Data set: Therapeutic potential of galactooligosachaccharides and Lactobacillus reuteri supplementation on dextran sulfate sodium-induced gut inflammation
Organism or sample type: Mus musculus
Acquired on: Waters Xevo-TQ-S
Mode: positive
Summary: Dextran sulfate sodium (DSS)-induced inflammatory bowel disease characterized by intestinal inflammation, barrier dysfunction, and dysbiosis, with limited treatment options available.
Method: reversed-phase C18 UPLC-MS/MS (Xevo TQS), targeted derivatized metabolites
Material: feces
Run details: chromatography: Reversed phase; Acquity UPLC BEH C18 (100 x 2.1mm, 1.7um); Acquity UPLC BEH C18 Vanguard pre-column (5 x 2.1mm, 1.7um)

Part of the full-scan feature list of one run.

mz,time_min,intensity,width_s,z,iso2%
559.200,10.10,4.7e3,1,-,-
538.200,10.13,7.3e3,2,-,-
451.300,10.14,8.5e3,2,-,-
563.200,10.15,3.7e3,1,-,-
507.200,10.15,4.0e3,2,-,-
479.300,10.22,3.7e3,3,-,-
538.200,10.25,1.0e4,2,-,-
451.300,10.29,9.0e3,2,-,-
479.300,10.31,8.1e3,2,-,-
507.200,10.31,5.9e3,3,-,-
538.200,10.32,5.5e3,4,-,-
535.200,10.43,4.2e3,2,-,-
507.200,10.43,9.6e3,2,-,-
561.200,10.47,4.7e3,2,-,-
538.200,10.47,9.8e3,2,-,-
280.900,10.48,5.7e3,2,-,-
583.200,10.48,1.5e4,2,-,-
479.300,10.49,1.3e5,2,-,-
451.300,10.50,6.7e3,2,-,-
563.200,10.50,3.0e3,2,-,-
507.200,10.54,1.1e4,1,-,-
561.200,10.54,6.3e3,1,-,-
280.900,10.56,1.1e4,2,-,-
535.200,10.56,3.6e3,4,-,-
559.200,10.57,2.5e4,2,-,-
563.200,10.57,3.5e3,2,-,-
451.300,10.59,7.1e3,2,-,-
583.200,10.59,8.1e3,3,-,-
561.200,10.60,5.8e3,4,-,-
507.200,10.65,7.7e3,2,-,-
479.300,10.67,4.1e3,1,-,-
563.200,10.68,8.9e3,2,-,-
535.200,10.68,4.0e3,2,-,-
583.200,10.71,6.9e3,3,-,-
507.200,10.73,1.3e4,3,-,-
479.300,10.78,9.3e3,2,-,-
507.200,10.79,1.3e4,1,-,-
535.200,10.80,6.2e3,3,-,-
561.200,10.80,3.4e3,2,-,-
507.200,10.83,1.1e4,2,-,-
